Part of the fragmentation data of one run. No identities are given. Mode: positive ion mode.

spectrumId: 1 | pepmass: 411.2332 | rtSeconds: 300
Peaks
411.232 = 75 | 409.253 = 100 | 409.216 = 43
409.164 = 8 | 408.240 = 15 | 387.206 = 19
369.190 = 11 | 367.177 = 14 | 351.179 = 12
349.168 = 12 | 285.127 = 9 | 285.100 = 15
273.099 = 9 | 267.090 = 8 | 263.080 = 8
259.085 = 9 | 257.044 = 10 | 255.088 = 12
248.086 = 8 | 247.084 = 50 | 229.075 = 19
125.096 = 12

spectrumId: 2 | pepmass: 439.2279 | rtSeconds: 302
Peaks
439.227 = 100 | 437.248 = 54 | 436.271 = 82
436.195 = 7 | 419.231 = 5 | 385.189 = 5
367.176 = 9 | 351.180 = 4 | 349.168 = 4
337.195 = 4 | 287.080 = 4 | 263.076 = 5
250.146 = 4 | 249.145 = 15 | 247.084 = 7
245.071 = 5 | 235.130 = 4 | 205.122 = 4
163.113 = 6 | 126.057 = 5 | 125.095 = 4
107.085 = 5

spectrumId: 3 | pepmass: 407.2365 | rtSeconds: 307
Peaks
407.237 = 100 | 405.222 = 46 | 389.232 = 2
387.204 = 2 | 381.079 = 2 | 367.178 = 2
365.154 = 3 | 351.179 = 2 | 347.149 = 3
333.191 = 3 | 263.082 = 3 | 259.084 = 3
247.086 = 3 | 245.069 = 4 | 243.056 = 2
181.038 = 2 | 131.083 = 2 | 125.095 = 2
123.116 = 2 | 109.099 = 4 | 107.084 = 2
105.032 = 3

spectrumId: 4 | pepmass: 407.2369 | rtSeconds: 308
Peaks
407.237 = 100 | 405.221 = 29 | 404.211 = 1
387.203 = 2 | 367.178 = 3 | 351.181 = 2
349.163 = 2 | 347.148 = 2 | 333.202 = 2
311.038 = 1 | 291.149 = 2 | 263.082 = 2
257.045 = 2 | 247.084 = 2 | 245.069 = 2
193.118 = 2 | 159.042 = 1 | 123.079 = 1
121.101 = 1 | 105.032 = 4 | 95.084 = 2
93.069 = 2

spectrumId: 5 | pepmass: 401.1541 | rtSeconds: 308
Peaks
401.154 = 100 | 399.226 = 6 | 398.327 = 2
367.174 = 2 | 353.197 = 3 | 335.187 = 2
275.076 = 2 | 263.080 = 2 | 261.102 = 2
247.084 = 4 | 245.070 = 3 | 233.072 = 2
217.073 = 2 | 209.118 = 2 | 167.023 = 2
163.109 = 2 | 161.094 = 2 | 155.106 = 2
151.075 = 2 | 149.057 = 4 | 125.096 = 2
121.100 = 2

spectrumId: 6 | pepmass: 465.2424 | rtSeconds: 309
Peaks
465.242 = 100 | 463.261 = 58 | 462.282 = 5
462.247 = 6 | 446.319 = 5 | 403.210 = 5
387.209 = 3 | 381.092 = 4 | 367.179 = 6
349.169 = 5 | 305.133 = 4 | 290.209 = 6
277.065 = 4 | 267.155 = 3 | 263.078 = 4
249.143 = 4 | 249.109 = 7 | 247.082 = 4
245.066 = 3 | 233.077 = 5 | 149.059 = 7
125.095 = 3

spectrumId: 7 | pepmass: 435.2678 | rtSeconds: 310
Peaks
435.268 = 100 | 433.252 = 30 | 433.219 = 14
432.243 = 2 | 417.257 = 2 | 351.179 = 2
335.179 = 4 | 319.186 = 2 | 293.136 = 1
249.143 = 2 | 245.066 = 1 | 227.127 = 2
125.095 = 2

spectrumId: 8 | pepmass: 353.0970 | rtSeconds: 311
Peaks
353.097 = 100 | 351.210 = 47 | 335.186 = 5
333.203 = 6 | 333.170 = 8 | 277.218 = 5
263.079 = 8 | 247.084 = 7 | 245.069 = 5
229.074 = 5 | 215.024 = 5 | 177.128 = 5
167.106 = 15 | 165.126 = 5 | 159.117 = 5
149.094 = 5 | 125.093 = 8 | 121.100 = 8
107.084 = 22 | 105.068 = 6 | 105.033 = 6
93.071 = 5

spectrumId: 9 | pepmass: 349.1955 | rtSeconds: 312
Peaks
349.196 = 100 | 347.216 = 18 | 347.180 = 58
333.167 = 5 | 332.258 = 6 | 269.031 = 7
261.097 = 7 | 257.071 = 5 | 251.124 = 6
247.083 = 8 | 245.070 = 8 | 243.053 = 6
225.042 = 8 | 223.096 = 6 | 217.072 = 5
215.024 = 6 | 165.053 = 17 | 150.063 = 7
149.059 = 24 | 133.100 = 5 | 121.028 = 15
105.032 = 18

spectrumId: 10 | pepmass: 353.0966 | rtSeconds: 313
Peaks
353.097 = 100 | 351.211 = 54 | 335.186 = 5
333.203 = 4 | 333.172 = 4 | 293.170 = 4
277.214 = 5 | 263.075 = 5 | 261.100 = 5
247.084 = 5 | 245.068 = 7 | 159.116 = 4
155.106 = 4 | 149.058 = 4 | 149.023 = 4
147.115 = 5 | 135.080 = 4 | 121.100 = 4
119.085 = 7 | 109.100 = 6 | 107.085 = 14
105.069 = 5

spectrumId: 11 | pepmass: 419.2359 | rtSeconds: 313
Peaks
419.237 = 100 | 417.256 = 5 | 417.221 = 11
401.239 = 1 | 389.218 = 2 | 359.216 = 1
333.166 = 1 | 303.154 = 1 | 263.078 = 1
261.100 = 1 | 245.067 = 1 | 233.068 = 1
229.075 = 1 | 227.129 = 1 | 189.110 = 1
171.100 = 1 | 149.061 = 1 | 139.109 = 1
125.095 = 1 | 109.101 = 1 | 109.063 = 1
93.070 = 1

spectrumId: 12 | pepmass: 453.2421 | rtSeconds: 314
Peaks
453.243 = 100 | 451.262 = 98 | 450.283 = 11
450.249 = 16 | 433.251 = 7 | 393.222 = 4
351.208 = 5 | 335.181 = 5 | 301.093 = 7
267.118 = 6 | 265.139 = 12 | 263.079 = 7
249.145 = 4 | 245.138 = 6 | 245.071 = 7
233.078 = 4 | 227.127 = 7 | 211.092 = 6
209.116 = 13 | 195.098 = 7 | 149.058 = 4
125.094 = 8

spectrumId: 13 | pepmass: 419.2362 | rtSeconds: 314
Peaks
419.237 = 100 | 417.256 = 6 | 417.222 = 12
401.262 = 1 | 389.217 = 2 | 361.231 = 1
319.151 = 1 | 263.077 = 1 | 249.100 = 1
247.085 = 1 | 245.071 = 1 | 233.068 = 1
229.074 = 1 | 227.125 = 1 | 167.104 = 1
165.090 = 1 | 151.074 = 1 | 149.098 = 1
125.094 = 1 | 111.080 = 1 | 109.100 = 1
107.085 = 1

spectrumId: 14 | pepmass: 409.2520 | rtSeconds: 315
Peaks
409.253 = 100 | 407.237 = 47 | 406.270 = 2
389.182 = 2 | 388.167 = 4 | 387.165 = 25
369.189 = 4 | 369.160 = 4 | 352.186 = 3
351.182 = 9 | 333.172 = 4 | 285.124 = 2
273.097 = 3 | 264.079 = 3 | 263.079 = 27
261.099 = 2 | 246.071 = 3 | 245.068 = 23
227.057 = 11 | 125.094 = 2 | 107.086 = 3
99.045 = 3

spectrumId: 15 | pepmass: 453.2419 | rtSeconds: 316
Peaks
453.242 = 100 | 451.262 = 36 | 450.250 = 7
433.247 = 3 | 393.220 = 2 | 367.176 = 2
353.193 = 2 | 335.183 = 4 | 301.097 = 2
265.137 = 2 | 263.074 = 3 | 259.082 = 2
247.087 = 2 | 245.065 = 2 | 227.127 = 4
209.113 = 2 | 195.097 = 3 | 189.113 = 2
163.111 = 2 | 135.114 = 2 | 125.095 = 3

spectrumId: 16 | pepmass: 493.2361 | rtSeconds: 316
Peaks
493.237 = 100 | 491.290 = 12 | 491.261 = 10
490.280 = 2 | 413.250 = 2 | 327.110 = 1
305.133 = 2 | 301.098 = 1 | 263.076 = 2
251.124 = 1 | 250.111 = 1 | 249.142 = 1
249.107 = 4 | 245.136 = 3 | 245.069 = 1
243.160 = 1 | 228.129 = 1 | 227.126 = 4
189.110 = 1 | 187.130 = 1 | 149.060 = 1
125.095 = 1

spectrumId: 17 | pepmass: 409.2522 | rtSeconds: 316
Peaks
409.253 = 100 | 407.236 = 38 | 391.244 = 3
388.171 = 2 | 387.166 = 16 | 369.191 = 2
369.154 = 2 | 351.177 = 4 | 333.172 = 3
301.094 = 3 | 264.082 = 2 | 263.078 = 20
263.049 = 2 | 261.097 = 2 | 257.064 = 2
247.083 = 2 | 245.066 = 14 | 227.057 = 3
225.077 = 2 | 193.120 = 2 | 123.079 = 2
107.084 = 3

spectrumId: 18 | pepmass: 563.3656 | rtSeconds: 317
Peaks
563.366 = 100 | 561.335 = 22 | 560.318 = 2
505.309 = 1 | 503.293 = 1 | 447.268 = 2
421.247 = 1 | 227.125 = 2 | 125.094 = 1

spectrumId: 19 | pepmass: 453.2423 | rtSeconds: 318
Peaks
453.242 = 100 | 451.263 = 35 | 450.252 = 6
433.249 = 2 | 351.211 = 2 | 335.180 = 3
309.164 = 2 | 290.208 = 1 | 263.078 = 4
251.124 = 1 | 245.066 = 2 | 243.095 = 1
227.125 = 4 | 209.116 = 3 | 163.110 = 2
149.058 = 1 | 147.112 = 1 | 135.114 = 2
125.096 = 2 | 107.083 = 2

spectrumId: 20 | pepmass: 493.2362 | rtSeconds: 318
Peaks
493.237 = 100 | 491.292 = 12 | 491.261 = 10
490.343 = 2 | 490.293 = 2 | 490.251 = 2
413.251 = 2 | 335.179 = 1 | 305.134 = 3
267.119 = 2 | 263.076 = 1 | 249.108 = 5
247.092 = 1 | 245.135 = 3 | 243.155 = 1
235.090 = 1 | 227.126 = 5 | 189.111 = 2
183.099 = 1 | 169.121 = 1 | 167.067 = 1
125.095 = 2

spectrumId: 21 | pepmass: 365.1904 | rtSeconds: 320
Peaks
365.192 = 98 | 363.210 = 100 | 363.141 = 10
347.179 = 11 | 273.101 = 9 | 263.075 = 17
249.140 = 10 | 245.070 = 17 | 233.071 = 13
221.111 = 12 | 207.098 = 9 | 161.130 = 8
149.057 = 9 | 149.022 = 11 | 147.115 = 9
145.099 = 12 | 139.075 = 8 | 123.114 = 8
109.101 = 12 | 107.082 = 11 | 105.070 = 9
95.083 = 9

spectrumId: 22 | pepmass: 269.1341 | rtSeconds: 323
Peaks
267.153 = 100 | 259.081 = 6 | 249.144 = 33
245.065 = 10 | 241.107 = 7 | 231.051 = 8
217.077 = 8 | 213.044 = 7 | 189.034 = 8
161.096 = 7 | 149.051 = 6 | 145.097 = 7
135.112 = 6 | 121.100 = 7 | 119.082 = 6
107.085 = 11 | 105.068 = 6 | 105.032 = 9
93.071 = 8 | 84.961 = 6 | 81.070 = 12
79.053 = 7

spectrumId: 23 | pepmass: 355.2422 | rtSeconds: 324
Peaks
355.241 = 91 | 353.226 = 100 | 353.196 = 73
336.186 = 11 | 335.185 = 37 | 273.099 = 9
263.077 = 20 | 247.086 = 13 | 245.068 = 22
243.089 = 11 | 231.052 = 9 | 227.057 = 13
215.023 = 9 | 203.052 = 10 | 151.110 = 9
135.116 = 10 | 121.098 = 10 | 109.101 = 10
107.085 = 15 | 105.032 = 11 | 95.083 = 16
93.069 = 10

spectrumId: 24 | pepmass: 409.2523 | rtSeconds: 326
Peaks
409.252 = 100 | 407.236 = 17 | 406.223 = 2
389.214 = 2 | 385.186 = 5 | 371.205 = 3
368.178 = 2 | 367.177 = 9 | 353.197 = 4
351.182 = 2 | 350.169 = 2 | 349.163 = 6
335.186 = 3 | 331.161 = 1 | 269.134 = 3
263.080 = 1 | 261.098 = 2 | 249.143 = 3
247.082 = 2 | 245.067 = 1 | 205.120 = 1
95.085 = 1

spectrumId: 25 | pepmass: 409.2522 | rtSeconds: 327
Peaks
409.252 = 100 | 407.236 = 5 | 406.224 = 1
389.216 = 1 | 385.184 = 1 | 371.207 = 2
369.197 = 1 | 368.181 = 1 | 367.175 = 2
353.197 = 3 | 351.168 = 1 | 349.166 = 2
335.187 = 1 | 283.150 = 1 | 270.137 = 1
269.133 = 5 | 263.076 = 1 | 259.080 = 1
247.084 = 1 | 245.067 = 1 | 229.076 = 1
145.102 = 1

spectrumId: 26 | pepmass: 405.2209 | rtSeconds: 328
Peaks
405.221 = 100 | 403.242 = 23 | 403.206 = 12
389.225 = 3 | 385.189 = 6 | 349.168 = 3
277.215 = 3 | 269.132 = 5 | 249.143 = 4
247.083 = 6 | 245.065 = 3 | 229.140 = 7
229.076 = 3 | 173.115 = 5 | 163.072 = 5
155.104 = 5 | 149.132 = 3 | 133.100 = 3
125.094 = 4 | 121.098 = 4 | 119.083 = 3
109.099 = 7

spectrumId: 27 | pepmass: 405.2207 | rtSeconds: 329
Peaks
405.221 = 100 | 403.244 = 24 | 403.204 = 16
385.190 = 3 | 367.178 = 4 | 359.208 = 3
353.194 = 3 | 343.183 = 3 | 269.132 = 5
247.081 = 7 | 231.093 = 3 | 229.141 = 11
163.074 = 6 | 161.093 = 3 | 155.106 = 5
149.132 = 3 | 137.094 = 4 | 135.115 = 3
125.093 = 3 | 109.100 = 9 | 107.086 = 3
81.069 = 3

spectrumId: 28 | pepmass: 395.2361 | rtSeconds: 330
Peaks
395.236 = 100 | 393.256 = 18 | 393.219 = 18
371.211 = 14 | 367.176 = 3 | 355.230 = 3
354.200 = 8 | 353.195 = 24 | 351.182 = 4
335.186 = 12 | 303.227 = 5 | 263.077 = 23
247.081 = 5 | 245.067 = 22 | 245.030 = 3
231.088 = 7 | 227.057 = 7 | 213.076 = 3
165.126 = 3 | 133.064 = 4 | 109.100 = 3
105.069 = 3

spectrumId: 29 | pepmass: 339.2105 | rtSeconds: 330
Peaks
339.210 = 100 | 337.231 = 54 | 337.196 = 44
337.159 = 9 | 337.099 = 51 | 305.209 = 14
296.259 = 12 | 263.080 = 11 | 258.958 = 15
247.086 = 14 | 245.069 = 11 | 217.074 = 15
211.092 = 42 | 149.130 = 9 | 137.094 = 10
133.099 = 10 | 131.000 = 8 | 121.098 = 9
119.083 = 9 | 107.083 = 15 | 93.069 = 10
83.085 = 9

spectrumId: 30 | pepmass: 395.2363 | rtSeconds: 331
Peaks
395.236 = 100 | 393.255 = 12 | 393.223 = 14
372.205 = 2 | 371.208 = 9 | 367.176 = 2
354.197 = 4 | 353.197 = 12 | 335.185 = 9
303.229 = 3 | 281.085 = 3 | 264.082 = 3
263.077 = 25 | 259.165 = 3 | 259.084 = 2
247.094 = 2 | 246.069 = 3 | 245.067 = 20
227.058 = 9 | 209.078 = 3 | 149.094 = 2
133.062 = 4

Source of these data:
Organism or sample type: Homo sapiens
Instrument: impact
Study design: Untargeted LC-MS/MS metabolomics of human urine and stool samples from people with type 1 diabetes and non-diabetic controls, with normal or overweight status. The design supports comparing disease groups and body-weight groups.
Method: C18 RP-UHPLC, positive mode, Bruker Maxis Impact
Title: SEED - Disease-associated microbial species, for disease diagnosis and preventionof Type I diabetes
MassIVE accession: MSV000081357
